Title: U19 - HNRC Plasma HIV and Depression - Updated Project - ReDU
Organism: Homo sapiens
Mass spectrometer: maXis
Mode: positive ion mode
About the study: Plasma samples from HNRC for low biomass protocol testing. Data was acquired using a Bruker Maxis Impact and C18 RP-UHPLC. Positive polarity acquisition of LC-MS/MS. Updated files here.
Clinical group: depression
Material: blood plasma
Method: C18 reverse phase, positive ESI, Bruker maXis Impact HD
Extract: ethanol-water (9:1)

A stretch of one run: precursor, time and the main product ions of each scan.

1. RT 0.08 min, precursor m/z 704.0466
ms2 = [
    (86.0944, 5),
    (602.0231, 15),
    (644.0056, 100),
    (645.0108, 13),
    (646.0050, 7)
]

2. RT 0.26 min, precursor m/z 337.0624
ms2 = [
    (132.0024, 67),
    (138.0524, 20),
    (146.0195, 49),
    (169.0355, 26),
    (175.0435, 25),
    (178.0088, 41),
    (203.0761, 46),
    (204.0236, 94),
    (217.0582, 20),
    (221.0506, 17),
    (231.0557, 24),
    (233.0499, 25),
    (235.0648, 17),
    (261.0453, 23),
    (279.0564, 89),
    (289.0597, 23),
    (317.0585, 21),
    (337.0620, 100)
]

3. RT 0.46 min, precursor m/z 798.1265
ms2 = [
    (160.0758, 100),
    (161.0810, 11),
    (177.1027, 18),
    (180.0633, 4),
    (622.0308, 12)
]

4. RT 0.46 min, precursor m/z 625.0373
ms2 = [
    (477.9901, 4),
    (540.0068, 12),
    (622.0289, 100),
    (623.0316, 19)
]

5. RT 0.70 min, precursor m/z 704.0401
ms2 = [
    (193.0878, 6),
    (622.0424, 7),
    (644.0143, 100),
    (645.0146, 20)
]

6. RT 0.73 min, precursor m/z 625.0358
ms2 = [
    (477.9898, 5),
    (540.0069, 12),
    (622.0290, 100),
    (623.0319, 19)
]

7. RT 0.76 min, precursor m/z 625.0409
ms2 = [
    (477.9902, 5),
    (540.0063, 12),
    (558.0172, 4),
    (622.0290, 100),
    (623.0322, 20)
]

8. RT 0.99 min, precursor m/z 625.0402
ms2 = [
    (477.9901, 5),
    (540.0071, 13),
    (558.0174, 4),
    (622.0288, 100),
    (623.0316, 18)
]

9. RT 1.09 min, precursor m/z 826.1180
ms2 = [
    (188.0719, 34),
    (205.0974, 19),
    (622.0288, 100),
    (623.0314, 20)
]

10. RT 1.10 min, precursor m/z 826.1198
ms2 = [
    (188.0711, 39),
    (189.0756, 5),
    (205.0987, 14),
    (622.0292, 100),
    (623.0310, 16)
]

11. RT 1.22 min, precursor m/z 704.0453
ms2 = [
    (84.0817, 5),
    (602.0229, 12),
    (644.0117, 100),
    (645.0123, 20)
]

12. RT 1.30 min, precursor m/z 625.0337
ms2 = [
    (540.0064, 12),
    (622.0286, 100),
    (623.0317, 19)
]

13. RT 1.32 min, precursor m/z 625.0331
ms2 = [
    (477.9900, 4),
    (540.0063, 12),
    (622.0289, 100),
    (623.0319, 20)
]

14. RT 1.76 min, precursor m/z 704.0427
ms2 = [
    (86.0988, 5),
    (602.0218, 15),
    (622.0201, 10),
    (644.0097, 100),
    (645.0089, 10)
]

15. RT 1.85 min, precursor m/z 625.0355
ms2 = [
    (477.9903, 4),
    (540.0056, 13),
    (622.0285, 100),
    (623.0319, 20)
]

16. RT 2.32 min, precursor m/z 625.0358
ms2 = [
    (477.9894, 5),
    (540.0057, 12),
    (622.0286, 100),
    (623.0318, 20)
]

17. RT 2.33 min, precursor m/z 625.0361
ms2 = [
    (477.9903, 4),
    (540.0063, 12),
    (622.0291, 100),
    (623.0321, 19)
]

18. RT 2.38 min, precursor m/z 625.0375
ms2 = [
    (477.9897, 4),
    (540.0062, 12),
    (622.0289, 100),
    (623.0320, 19)
]

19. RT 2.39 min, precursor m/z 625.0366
ms2 = [
    (477.9898, 4),
    (540.0059, 12),
    (622.0284, 100),
    (623.0312, 20)
]

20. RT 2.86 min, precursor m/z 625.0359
ms2 = [
    (477.9894, 4),
    (540.0062, 12),
    (622.0283, 100),
    (623.0314, 19)
]

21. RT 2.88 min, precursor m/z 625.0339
ms2 = [
    (477.9904, 5),
    (540.0063, 11),
    (622.0287, 100),
    (623.0322, 19)
]

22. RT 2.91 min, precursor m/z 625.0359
ms2 = [
    (477.9894, 5),
    (540.0065, 12),
    (622.0285, 100),
    (623.0321, 19)
]

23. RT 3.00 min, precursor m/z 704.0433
ms2 = [
    (602.0256, 5),
    (603.0329, 4),
    (622.0280, 5),
    (644.0102, 100),
    (645.0192, 13),
    (646.0179, 5)
]

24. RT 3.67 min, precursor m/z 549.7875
ms2 = [
    (83.0608, 7),
    (110.0714, 100),
    (111.0735, 10),
    (116.0695, 5),
    (138.0670, 9),
    (158.0885, 8),
    (159.0905, 35),
    (169.0771, 6),
    (175.1183, 19),
    (195.0886, 6),
    (228.0984, 7),
    (271.1786, 5),
    (272.1725, 5),
    (296.1509, 36),
    (299.1017, 5),
    (306.1194, 10),
    (324.1446, 10),
    (549.7891, 22)
]

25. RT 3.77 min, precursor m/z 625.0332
ms2 = [
    (540.0063, 11),
    (622.0287, 100),
    (623.0319, 19)
]

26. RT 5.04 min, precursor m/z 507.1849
ms2 = [
    (136.9211, 35),
    (154.9323, 35),
    (172.9434, 24),
    (177.9514, 19),
    (190.9529, 18),
    (195.9598, 20),
    (213.9697, 31),
    (231.9806, 9),
    (327.1628, 12),
    (345.1734, 16),
    (363.1833, 20),
    (407.1198, 31),
    (408.1191, 9),
    (425.1299, 40),
    (426.1332, 19),
    (443.1416, 100),
    (444.1463, 31),
    (461.1570, 12)
]

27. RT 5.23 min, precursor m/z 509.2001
ms2 = [
    (113.9636, 19),
    (136.9209, 78),
    (154.9332, 71),
    (172.9436, 46),
    (177.9477, 26),
    (190.9542, 37),
    (195.9600, 40),
    (208.9660, 15),
    (211.9312, 9),
    (213.9694, 24),
    (231.9786, 10),
    (345.1532, 14),
    (365.2071, 17),
    (409.1404, 18),
    (427.1484, 34),
    (445.1571, 100),
    (446.1600, 31),
    (463.1654, 11)
]

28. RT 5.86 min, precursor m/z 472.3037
ms2 = [
    (454.2939, 11),
    (472.3036, 100)
]

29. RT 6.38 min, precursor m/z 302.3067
ms2 = [
    (79.0456, 3),
    (88.0763, 8),
    (102.0928, 5),
    (187.1145, 4),
    (259.2910, 4),
    (284.2955, 11),
    (302.3073, 100)
]

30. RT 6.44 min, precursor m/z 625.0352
ms2 = [
    (477.9897, 5),
    (540.0068, 12),
    (622.0293, 100),
    (623.0319, 18)
]

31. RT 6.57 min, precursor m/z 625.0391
ms2 = [
    (477.9907, 4),
    (540.0060, 12),
    (622.0289, 100),
    (623.0322, 19)
]

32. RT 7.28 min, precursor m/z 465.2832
ms2 = [
    (97.0638, 5),
    (147.0799, 7),
    (161.1344, 5),
    (292.3035, 50),
    (293.3018, 11),
    (310.3072, 14),
    (311.3158, 7),
    (337.2100, 7),
    (465.2819, 100)
]

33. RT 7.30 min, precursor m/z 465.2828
ms2 = [
    (105.0677, 2),
    (109.1002, 3),
    (131.0877, 2),
    (133.0997, 2),
    (147.1188, 2),
    (157.1011, 2),
    (203.1438, 2),
    (287.2428, 2),
    (292.3018, 11),
    (293.3106, 2),
    (310.3105, 3),
    (337.2018, 4),
    (361.2142, 3),
    (465.2819, 100)
]

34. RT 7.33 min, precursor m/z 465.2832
ms2 = [
    (98.9747, 4),
    (105.0704, 5),
    (109.1013, 4),
    (121.1064, 5),
    (161.1312, 4),
    (171.1243, 4),
    (287.2354, 6),
    (288.2409, 6),
    (292.3014, 11),
    (465.2833, 100)
]

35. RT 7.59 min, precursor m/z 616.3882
ms2 = [
    (125.0478, 23),
    (176.0725, 17),
    (256.0982, 28),
    (274.1107, 36),
    (333.0053, 19),
    (351.9574, 22),
    (393.9725, 32),
    (441.2933, 19),
    (477.9886, 29),
    (540.0085, 100),
    (558.0236, 77),
    (580.3713, 37),
    (581.3678, 27)
]

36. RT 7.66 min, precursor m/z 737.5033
ms2 = [
    (441.2814, 3),
    (644.0162, 3),
    (737.5002, 100)
]

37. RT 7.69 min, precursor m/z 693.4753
ms2 = [
    (375.2538, 4),
    (622.0303, 4),
    (693.4764, 100)
]

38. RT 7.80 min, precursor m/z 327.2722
ms2 = [
    (77.0074, 13),
    (185.0720, 9),
    (186.2227, 100)
]

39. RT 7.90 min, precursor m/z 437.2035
ms2 = [
    (109.0999, 4),
    (124.9371, 8),
    (155.0110, 12),
    (177.0936, 4),
    (437.2054, 100)
]

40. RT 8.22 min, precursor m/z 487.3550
ms2 = [
    (83.0883, 5),
    (148.0782, 5),
    (485.1174, 15),
    (487.3585, 100)
]

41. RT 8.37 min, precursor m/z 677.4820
ms2 = [
    (675.4220, 1),
    (677.4811, 100)
]

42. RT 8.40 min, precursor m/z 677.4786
ms2 = [
    (156.9968, 3),
    (353.2705, 4),
    (519.2616, 3),
    (677.4805, 100)
]

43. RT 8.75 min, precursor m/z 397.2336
ms2 = [
    (325.2115, 100),
    (326.2141, 20),
    (397.2338, 52)
]

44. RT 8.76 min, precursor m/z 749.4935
ms2 = [
    (325.2119, 11),
    (397.2337, 100),
    (398.2373, 22)
]

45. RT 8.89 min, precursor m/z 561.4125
ms2 = [
    (95.0859, 4),
    (124.0786, 4),
    (135.1155, 3),
    (219.0876, 4),
    (281.1777, 7),
    (289.1373, 4),
    (337.2338, 4),
    (339.2502, 9),
    (449.2440, 3),
    (559.1296, 46),
    (559.3981, 17),
    (561.4106, 100)
]

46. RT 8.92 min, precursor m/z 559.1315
ms2 = [
    (73.0482, 2),
    (223.0609, 4),
    (224.0675, 5),
    (225.0587, 5),
    (226.0457, 4),
    (227.0463, 3),
    (281.1734, 2),
    (285.0090, 3),
    (299.0704, 4),
    (300.0645, 2),
    (301.0567, 4),
    (339.2525, 4),
    (355.0687, 3),
    (357.0690, 8),
    (358.0667, 4),
    (557.3842, 4),
    (557.4606, 3),
    (559.1307, 100)
]

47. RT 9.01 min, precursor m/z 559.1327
ms2 = [
    (123.1154, 6),
    (208.1747, 5),
    (247.1668, 7),
    (252.1343, 5),
    (281.1722, 7),
    (287.0066, 6),
    (289.1783, 6),
    (300.0829, 4),
    (339.2495, 100),
    (503.3127, 5),
    (557.3896, 9),
    (557.4534, 7),
    (559.1323, 46)
]

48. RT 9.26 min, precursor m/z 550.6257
ms2 = [
    (95.0895, 5),
    (205.2018, 5),
    (250.1534, 5),
    (389.3406, 6),
    (493.3226, 11),
    (547.4861, 6),
    (550.6281, 100)
]

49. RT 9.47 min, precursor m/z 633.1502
ms2 = [
    (184.8861, 2),
    (223.0670, 11),
    (225.0622, 7),
    (227.0387, 2),
    (286.0094, 2),
    (287.0038, 6),
    (299.0682, 4),
    (300.0610, 4),
    (301.0583, 2),
    (329.2424, 2),
    (355.0703, 4),
    (356.0733, 5),
    (357.0672, 13),
    (358.0641, 3),
    (361.0256, 2),
    (373.1015, 2),
    (631.4841, 4),
    (633.1485, 100)
]

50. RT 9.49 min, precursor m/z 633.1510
ms2 = [
    (73.0461, 2),
    (223.0651, 6),
    (224.0638, 3),
    (225.0600, 6),
    (267.0033, 2),
    (285.0100, 3),
    (286.0108, 3),
    (287.0079, 3),
    (299.0631, 4),
    (301.0616, 5),
    (355.0699, 8),
    (356.0737, 3),
    (357.0689, 11),
    (358.0709, 6),
    (359.0276, 2),
    (361.0301, 4),
    (373.1014, 3),
    (633.1490, 100)
]

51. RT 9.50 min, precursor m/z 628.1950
ms2 = [
    (149.0445, 7),
    (223.0636, 49),
    (224.0648, 8),
    (225.0436, 15),
    (266.9979, 9),
    (281.0525, 11),
    (285.0105, 30),
    (299.0620, 41),
    (300.0634, 13),
    (301.0605, 7),
    (341.0178, 7),
    (355.0694, 100),
    (356.0722, 33),
    (357.0691, 21),
    (359.0291, 18),
    (371.1010, 17),
    (372.0989, 6),
    (429.0895, 10)
]

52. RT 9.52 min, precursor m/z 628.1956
ms2 = [
    (167.0556, 9),
    (223.0643, 47),
    (224.0638, 12),
    (225.0451, 12),
    (281.0511, 19),
    (285.0086, 37),
    (286.0122, 10),
    (299.0607, 37),
    (300.0648, 11),
    (301.0622, 10),
    (355.0696, 100),
    (356.0709, 33),
    (357.0668, 19),
    (359.0286, 21),
    (360.0287, 11),
    (371.0985, 19),
    (372.1020, 10),
    (429.0891, 14)
]

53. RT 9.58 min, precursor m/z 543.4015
ms2 = [
    (105.0725, 5),
    (184.8897, 6),
    (261.1432, 10),
    (265.1776, 9),
    (541.3746, 5),
    (543.4039, 100)
]

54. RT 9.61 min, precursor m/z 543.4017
ms2 = [
    (184.8862, 4),
    (261.1496, 3),
    (265.1761, 7),
    (401.2626, 13),
    (402.2649, 3),
    (543.4000, 100)
]

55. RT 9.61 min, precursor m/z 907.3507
ms2 = [
    (175.0011, 1),
    (284.8167, 1),
    (690.2321, 1),
    (739.3834, 1),
    (740.3821, 1),
    (768.2913, 1),
    (886.3856, 1),
    (887.3753, 1),
    (907.3508, 100)
]

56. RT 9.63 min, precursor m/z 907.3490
ms2 = [
    (515.2017, 2),
    (907.3496, 100)
]

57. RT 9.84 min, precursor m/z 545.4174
ms2 = [
    (80.9463, 7),
    (210.1882, 5),
    (242.8496, 5),
    (263.1612, 12),
    (265.1778, 45),
    (266.1804, 18),
    (543.2959, 5),
    (543.4109, 7),
    (545.4167, 100)
]

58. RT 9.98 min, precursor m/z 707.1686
ms2 = [
    (223.0631, 7),
    (224.0643, 4),
    (225.0565, 3),
    (285.0125, 2),
    (286.0114, 2),
    (287.0064, 3),
    (299.0642, 5),
    (301.0576, 5),
    (355.0709, 8),
    (356.0717, 7),
    (357.0682, 13),
    (358.0707, 3),
    (359.0265, 3),
    (360.0308, 4),
    (361.0284, 3),
    (373.0984, 2),
    (431.0856, 4),
    (707.1674, 100)
]

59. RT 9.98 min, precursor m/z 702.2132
ms2 = [
    (149.0442, 7),
    (223.0645, 36),
    (224.0651, 8),
    (225.0432, 13),
    (267.0013, 7),
    (281.0489, 11),
    (285.0109, 24),
    (297.0811, 10),
    (299.0618, 35),
    (341.0189, 14),
    (355.0706, 100),
    (356.0714, 28),
    (357.0682, 16),
    (359.0288, 39),
    (360.0277, 13),
    (371.1019, 23),
    (429.0878, 26),
    (430.0880, 9)
]

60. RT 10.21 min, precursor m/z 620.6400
ms2 = [
    (289.9437, 7),
    (290.9274, 5),
    (331.9545, 9),
    (333.9485, 4),
    (351.9605, 11),
    (373.9648, 5),
    (393.9708, 22),
    (413.9774, 16),
    (415.9745, 13),
    (455.9875, 19),
    (457.9828, 7),
    (475.9939, 19),
    (477.9890, 40),
    (478.9840, 5),
    (540.0060, 100),
    (541.0084, 11),
    (558.0165, 35),
    (559.0182, 5)
]

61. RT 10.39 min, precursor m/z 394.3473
ms2 = [
    (80.9484, 7),
    (134.0970, 9),
    (137.1315, 6),
    (322.2581, 11),
    (379.3237, 5),
    (394.3500, 100)
]

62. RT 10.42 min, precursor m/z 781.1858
ms2 = [
    (149.0433, 5),
    (223.0643, 6),
    (224.0669, 4),
    (225.0631, 4),
    (239.0965, 5),
    (285.0113, 10),
    (299.0622, 6),
    (300.0641, 6),
    (355.0718, 15),
    (356.0693, 13),
    (357.0693, 18),
    (359.0350, 7),
    (360.0288, 5),
    (361.0293, 7),
    (372.1003, 9),
    (373.0985, 8),
    (431.0861, 6),
    (781.1865, 100)
]

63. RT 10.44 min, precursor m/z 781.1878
ms2 = [
    (223.0635, 6),
    (285.0103, 8),
    (287.0070, 4),
    (299.0622, 15),
    (300.0602, 4),
    (301.0599, 7),
    (355.0699, 14),
    (356.0717, 13),
    (357.0689, 15),
    (358.0700, 5),
    (359.0289, 6),
    (360.0277, 5),
    (361.0276, 7),
    (371.1002, 6),
    (372.1006, 5),
    (373.1007, 5),
    (429.0873, 4),
    (781.1883, 100)
]

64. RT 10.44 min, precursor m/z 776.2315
ms2 = [
    (149.0451, 10),
    (167.0565, 9),
    (223.0640, 32),
    (281.0518, 14),
    (285.0098, 17),
    (297.0831, 14),
    (299.0624, 42),
    (300.0630, 11),
    (341.0180, 11),
    (355.0703, 100),
    (356.0700, 32),
    (357.0708, 21),
    (359.0286, 35),
    (360.0302, 11),
    (371.1019, 30),
    (372.0999, 12),
    (429.0894, 23),
    (445.1179, 10)
]

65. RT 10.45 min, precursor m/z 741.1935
ms2 = [
    (147.0654, 23),
    (149.0470, 21),
    (164.9193, 15),
    (167.0553, 27),
    (221.0836, 14),
    (225.0440, 27),
    (239.0955, 27),
    (281.0508, 30),
    (299.0617, 100),
    (300.0609, 30),
    (301.0611, 13),
    (341.0159, 18),
    (344.9767, 15),
    (355.0697, 21),
    (359.0289, 57),
    (360.0307, 18),
    (415.0381, 29),
    (429.0867, 13)
]

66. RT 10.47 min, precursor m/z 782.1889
ms2 = [
    (142.9378, 4),
    (223.0683, 3),
    (224.0662, 3),
    (281.0530, 4),
    (284.8119, 4),
    (286.0145, 3),
    (299.0603, 5),
    (300.0667, 9),
    (301.0605, 6),
    (343.0170, 3),
    (355.0696, 9),
    (356.0691, 8),
    (357.0669, 14),
    (358.0696, 4),
    (361.0252, 4),
    (372.1008, 5),
    (430.0953, 3),
    (782.1897, 100)
]

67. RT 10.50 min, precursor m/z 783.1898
ms2 = [
    (80.9474, 5),
    (184.8911, 4),
    (284.8132, 4),
    (357.0671, 6),
    (449.3540, 4),
    (781.1877, 100),
    (783.1876, 59)
]

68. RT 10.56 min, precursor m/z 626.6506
ms2 = [
    (190.9034, 7),
    (223.0647, 6),
    (331.9603, 4),
    (355.0668, 5),
    (394.9760, 5),
    (477.0041, 5),
    (477.9926, 5),
    (478.9811, 4),
    (540.0021, 5),
    (541.0091, 9),
    (542.0135, 6),
    (559.0289, 6),
    (623.0336, 100),
    (624.0352, 80),
    (625.0403, 11)
]

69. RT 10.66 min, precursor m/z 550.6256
ms2 = [
    (142.9400, 11),
    (197.0774, 6),
    (298.3421, 4),
    (383.1591, 4),
    (550.6287, 100)
]

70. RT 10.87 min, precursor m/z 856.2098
ms2 = [
    (223.0656, 18),
    (285.0099, 15),
    (299.0621, 34),
    (300.0637, 20),
    (301.0627, 21),
    (355.0691, 63),
    (356.0717, 61),
    (357.0682, 86),
    (358.0680, 29),
    (359.0316, 17),
    (360.0317, 17),
    (361.0270, 30),
    (371.1027, 21),
    (372.1037, 15),
    (373.0984, 21),
    (374.0998, 14),
    (431.0863, 21),
    (856.2089, 100)
]

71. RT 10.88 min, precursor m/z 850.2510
ms2 = [
    (223.0641, 25),
    (281.0520, 10),
    (285.0111, 18),
    (297.0824, 9),
    (299.0630, 34),
    (300.0635, 8),
    (341.0198, 10),
    (355.0709, 100),
    (356.0716, 35),
    (357.0682, 21),
    (359.0289, 33),
    (360.0300, 12),
    (371.1015, 33),
    (372.1016, 10),
    (373.0948, 9),
    (429.0900, 26),
    (430.0898, 9),
    (445.1209, 9)
]

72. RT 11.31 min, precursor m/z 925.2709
ms2 = [
    (223.0639, 17),
    (281.0516, 10),
    (285.0101, 16),
    (299.0618, 31),
    (300.0626, 10),
    (341.0176, 10),
    (355.0703, 100),
    (356.0718, 32),
    (357.0698, 21),
    (359.0287, 33),
    (360.0287, 12),
    (371.1011, 48),
    (372.1023, 17),
    (373.0947, 11),
    (429.0901, 32),
    (430.0885, 16),
    (431.0870, 9),
    (445.1201, 11)
]

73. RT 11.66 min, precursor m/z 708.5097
ms2 = [
    (80.9486, 5),
    (175.0333, 4),
    (193.0864, 5),
    (383.1404, 4),
    (439.2069, 23),
    (495.2685, 92),
    (496.2641, 17),
    (497.2764, 11),
    (551.3307, 100),
    (552.3321, 39),
    (553.3312, 13),
    (607.3925, 91),
    (608.3955, 38),
    (663.4516, 77),
    (664.4585, 44),
    (665.4554, 16),
    (705.5217, 6)
]

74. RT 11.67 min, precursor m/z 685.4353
ms2 = [
    (685.2800, 1),
    (685.4352, 100)
]
